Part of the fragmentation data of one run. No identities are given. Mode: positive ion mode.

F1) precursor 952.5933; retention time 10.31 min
(149.1299,11)
(177.1613,11)
(186.1170,12)
(216.1714,13)
(279.2405,14)
(320.1895,10)
(337.1009,14)
(445.2247,13)
(519.3975,29)
(849.4658,16)
(867.6206,11)
(884.6069,100)
(885.6160,50)
(906.5839,17)
(906.6173,22)
(948.7281,16)
(949.6836,12)
(950.7302,11)

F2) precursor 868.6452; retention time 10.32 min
(99.0751,29)
(115.0691,29)
(117.0881,63)
(157.1176,54)
(175.1307,79)
(215.1385,33)
(233.1701,100)
(244.1627,41)
(273.1873,40)
(291.2124,53)
(389.2588,23)
(407.3006,29)
(447.2899,37)
(505.3328,28)
(522.5141,25)
(563.3708,25)
(679.4567,25)
(868.6426,38)

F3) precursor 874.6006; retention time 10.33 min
(117.0866,39)
(157.1178,56)
(175.1306,67)
(186.1209,64)
(233.1698,41)
(244.1591,35)
(273.1824,46)
(389.2468,62)
(447.2929,37)
(563.3701,38)
(621.4133,42)
(679.4568,34)
(737.5052,50)
(871.1221,100)
(871.6230,93)
(872.1327,71)
(872.6158,34)
(874.5928,78)

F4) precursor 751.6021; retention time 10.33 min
(133.0833,7)
(133.0990,8)
(149.1316,7)
(310.2822,15)
(311.2960,12)
(312.3006,12)
(351.2132,8)
(361.2687,22)
(389.2986,33)
(437.2998,13)
(453.2498,7)
(607.4660,8)
(611.5358,8)
(725.8223,8)
(748.5248,10)
(749.5233,9)
(749.5813,12)
(751.6029,100)

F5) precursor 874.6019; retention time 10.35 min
(117.0880,43)
(175.1282,45)
(186.1200,27)
(215.1407,34)
(233.1716,35)
(273.1831,36)
(389.2480,42)
(447.2901,35)
(505.3310,24)
(563.3770,23)
(621.4149,29)
(679.4601,31)
(737.4991,31)
(871.1205,65)
(871.6208,100)
(872.1257,56)
(872.6304,20)
(874.6079,76)

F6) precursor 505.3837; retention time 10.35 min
(125.0333,7)
(138.1312,6)
(165.1573,4)
(193.0768,7)
(221.1137,7)
(257.1593,5)
(277.1593,7)
(289.2476,6)
(311.2578,4)
(338.0977,6)
(365.1522,5)
(426.1977,4)
(502.2561,5)
(502.8276,5)
(503.3727,12)
(503.4392,5)
(505.3855,100)

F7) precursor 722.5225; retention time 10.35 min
(117.0834,8)
(175.1321,17)
(177.1047,8)
(233.1694,13)
(247.8234,9)
(283.2611,100)
(284.2630,21)
(337.1013,7)
(361.2845,7)
(389.2468,18)
(409.3324,7)
(411.3652,8)
(447.2878,7)
(505.3360,9)
(563.3694,8)
(621.4135,9)
(679.4544,10)
(720.6284,40)

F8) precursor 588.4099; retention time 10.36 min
(99.0740,29)
(117.0858,100)
(186.1189,42)
(227.1154,22)
(233.1725,36)
(342.2137,23)
(371.2403,23)
(389.2495,91)
(411.3521,27)
(447.2869,60)
(483.3491,22)
(487.3104,26)
(505.3266,26)
(518.3931,25)
(520.3937,21)
(563.3749,49)
(564.3791,29)
(585.4522,27)

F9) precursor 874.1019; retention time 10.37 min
(157.1175,25)
(175.1315,27)
(186.1203,39)
(215.1427,33)
(233.1715,34)
(244.1625,31)
(273.1844,34)
(302.2039,34)
(389.2506,23)
(447.2915,19)
(505.3376,17)
(563.3735,29)
(621.4161,23)
(679.4570,31)
(871.1223,39)
(871.6235,75)
(872.1238,36)
(874.1006,100)

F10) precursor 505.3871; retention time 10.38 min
(95.0793,17)
(111.0677,6)
(158.9573,7)
(169.9846,8)
(219.1670,7)
(250.1164,7)
(272.1737,10)
(289.2199,6)
(303.9420,6)
(337.1020,15)
(502.3782,12)
(503.3205,8)
(503.4368,9)
(505.3816,100)

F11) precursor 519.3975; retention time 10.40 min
(140.0972,8)
(151.0626,10)
(157.0982,16)
(193.1467,10)
(197.1370,6)
(217.1133,8)
(223.1302,14)
(233.0242,6)
(233.1104,31)
(234.1146,19)
(235.1281,100)
(236.1337,16)
(251.1246,6)
(261.1477,26)
(453.3755,9)
(471.3174,9)
(517.3891,18)
(519.4048,14)

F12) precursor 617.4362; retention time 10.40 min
(131.0784,6)
(163.1105,6)
(175.1050,8)
(183.0982,6)
(259.1701,7)
(310.2427,6)
(311.2912,12)
(333.1637,38)
(334.1729,10)
(335.1835,6)
(335.2106,9)
(350.2670,6)
(375.2518,7)
(467.3111,6)
(614.4352,12)
(615.4193,19)
(615.4710,19)
(617.4368,100)

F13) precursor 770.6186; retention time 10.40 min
(120.9639,11)
(184.0688,34)
(199.1673,20)
(249.1035,13)
(265.1024,7)
(285.2650,11)
(287.1390,8)
(291.2005,8)
(327.1992,7)
(337.0972,7)
(365.1371,8)
(731.5090,9)
(767.5383,8)
(767.6312,11)
(768.4927,8)
(768.5560,9)
(768.6012,9)
(770.6198,100)

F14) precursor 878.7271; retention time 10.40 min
(177.1086,11)
(183.2031,8)
(309.2767,100)
(310.2805,9)
(315.2926,7)
(421.3119,6)
(437.7950,6)
(660.5868,6)
(679.4572,7)
(695.4395,6)
(735.4919,6)
(874.1067,24)
(874.6051,99)
(875.1061,67)
(875.6088,24)
(876.0995,16)
(876.6116,9)
(878.7289,31)

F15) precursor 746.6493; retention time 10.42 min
(89.0537,3)
(155.1449,3)
(163.1095,3)
(287.2533,5)
(292.2871,3)
(309.2757,100)
(309.3344,3)
(310.2799,19)
(311.2871,8)
(333.2033,3)
(337.0993,3)
(603.5405,4)
(742.5961,5)
(743.5056,4)
(743.5796,6)
(744.5556,8)
(744.8492,5)
(746.6509,6)

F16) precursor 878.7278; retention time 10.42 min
(157.1184,8)
(175.1266,19)
(186.1213,7)
(273.1928,6)
(309.2169,6)
(309.2767,80)
(310.2806,29)
(315.2888,6)
(353.2980,10)
(553.8751,9)
(873.6009,8)
(874.1035,30)
(874.5995,98)
(874.8974,9)
(875.1063,100)
(875.5966,38)
(876.1056,15)
(878.7338,41)

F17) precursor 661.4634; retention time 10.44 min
(124.0888,6)
(183.0998,5)
(215.1402,5)
(223.0975,7)
(299.1710,5)
(309.2701,8)
(311.2948,7)
(315.2257,5)
(319.0832,5)
(337.0974,5)
(375.1681,6)
(380.2664,5)
(405.2228,10)
(489.3556,15)
(659.4424,9)
(659.4822,6)
(659.5197,9)
(661.4650,100)

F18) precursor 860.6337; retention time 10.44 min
(115.0695,16)
(117.0877,24)
(149.1284,16)
(157.1171,30)
(175.1279,47)
(186.1219,21)
(215.1612,17)
(233.1712,41)
(291.2149,35)
(349.2574,20)
(407.2973,20)
(445.3249,21)
(520.5082,100)
(521.5046,20)
(563.3845,16)
(844.6063,33)
(858.5854,32)
(859.0876,20)

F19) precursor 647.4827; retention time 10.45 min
(85.0989,8)
(111.0798,7)
(133.0836,6)
(161.1242,6)
(261.2325,7)
(262.2494,6)
(295.2619,12)
(309.2698,11)
(337.1022,100)
(338.0685,5)
(391.2359,7)
(392.2492,11)
(394.2699,5)
(398.3316,5)
(467.8071,5)
(645.4681,20)
(645.5276,6)
(647.4874,68)

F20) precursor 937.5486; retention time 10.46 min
(139.1528,3)
(216.1449,2)
(279.2293,2)
(307.2590,3)
(367.3583,2)
(395.0164,4)
(413.0285,5)
(414.0301,2)
(469.0931,2)
(526.1703,2)
(713.3483,2)
(873.6063,3)
(933.6483,3)
(934.7517,4)
(935.5357,26)
(935.6241,3)
(935.7144,2)
(937.5483,100)

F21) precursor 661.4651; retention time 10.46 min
(123.1366,8)
(177.1065,6)
(197.0828,7)
(265.1126,8)
(275.0786,7)
(283.1505,7)
(289.0923,6)
(305.1650,6)
(311.2899,6)
(319.1845,7)
(378.1985,9)
(383.2334,7)
(402.2383,13)
(403.2517,9)
(405.2263,29)
(489.3563,14)
(659.4640,16)
(661.4673,100)

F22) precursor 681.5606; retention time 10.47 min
(81.0572,2)
(155.1125,2)
(199.1630,4)
(283.2645,2)
(337.1010,42)
(338.1026,7)
(365.1336,100)
(366.1381,26)
(367.1372,7)
(369.2408,3)
(399.2182,2)
(430.2563,2)
(493.3868,3)
(678.5288,4)
(679.4504,3)
(679.5223,4)
(679.5775,2)
(681.5617,29)

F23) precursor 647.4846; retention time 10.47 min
(125.0934,12)
(131.0822,5)
(135.1320,5)
(151.0912,12)
(229.1199,5)
(264.2582,6)
(309.2840,7)
(331.2258,6)
(337.1031,100)
(345.2079,5)
(351.2054,5)
(361.1967,5)
(363.2123,6)
(391.2466,9)
(496.3481,7)
(509.4411,5)
(645.4753,33)
(647.4824,34)

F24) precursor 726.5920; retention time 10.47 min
(121.0973,6)
(133.0989,5)
(175.1259,7)
(199.1687,22)
(200.1690,12)
(293.2113,8)
(339.2849,5)
(380.7715,6)
(395.3649,5)
(447.2839,5)
(467.3033,6)
(505.3319,7)
(525.8499,8)
(587.5401,7)
(588.5413,7)
(723.5590,12)
(724.5895,11)
(726.5913,100)

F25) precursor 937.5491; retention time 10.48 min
(113.0590,1)
(307.2564,2)
(309.2762,2)
(395.0163,1)
(413.0269,3)
(414.0333,2)
(415.0385,1)
(469.0959,3)
(470.0974,1)
(471.1132,1)
(525.1537,2)
(526.1616,2)
(881.5175,2)
(934.6652,1)
(935.5354,25)
(935.6461,2)
(935.7252,2)
(937.5480,100)

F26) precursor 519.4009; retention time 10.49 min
(98.9812,5)
(147.1122,4)
(151.1282,6)
(233.1168,9)
(235.1265,100)
(236.1338,17)
(237.1380,6)
(249.1320,3)
(305.1382,3)
(317.2471,3)
(407.2331,3)
(517.3791,4)
(517.4465,3)
(519.4044,17)

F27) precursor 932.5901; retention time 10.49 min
(393.0077,16)
(394.0070,12)
(395.0243,70)
(396.0324,12)
(411.0192,27)
(413.0332,84)
(414.0367,25)
(467.0907,14)
(469.0957,70)
(471.1010,13)
(523.1385,20)
(525.1611,100)
(526.1627,28)
(581.2216,32)
(653.2722,11)
(655.2919,37)
(656.2950,16)
(711.3532,31)

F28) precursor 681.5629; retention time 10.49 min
(125.0872,1)
(133.0838,2)
(153.0446,2)
(177.1276,2)
(199.0900,2)
(199.1637,6)
(243.0926,2)
(337.1030,34)
(338.1077,8)
(355.0695,3)
(365.1342,100)
(366.1386,16)
(367.1418,4)
(401.2332,2)
(493.3868,2)
(677.5163,2)
(679.5251,5)
(681.5630,27)

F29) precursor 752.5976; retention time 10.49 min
(120.9598,8)
(201.1610,8)
(227.1974,53)
(228.2016,15)
(248.1430,8)
(309.2779,12)
(310.2547,8)
(337.0996,17)
(361.2723,33)
(364.2586,14)
(364.2903,9)
(389.3091,20)
(390.3138,8)
(749.5325,17)
(749.5808,8)
(749.6362,9)
(750.5922,10)
(752.6059,100)

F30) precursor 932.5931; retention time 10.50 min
(169.1227,9)
(393.0074,15)
(395.0254,100)
(396.0265,19)
(411.0208,15)
(413.0328,75)
(414.0349,14)
(451.0912,12)
(469.0952,72)
(470.1012,15)
(525.1603,69)
(526.1630,21)
(527.1598,9)
(581.2200,18)
(655.2892,28)
(711.3513,12)
(841.4922,12)
(930.7051,13)

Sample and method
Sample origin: Homo sapiens
MS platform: maXis
Study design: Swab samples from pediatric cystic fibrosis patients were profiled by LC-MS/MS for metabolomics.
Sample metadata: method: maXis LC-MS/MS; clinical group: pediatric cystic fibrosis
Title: Pediatric CF samples
Repository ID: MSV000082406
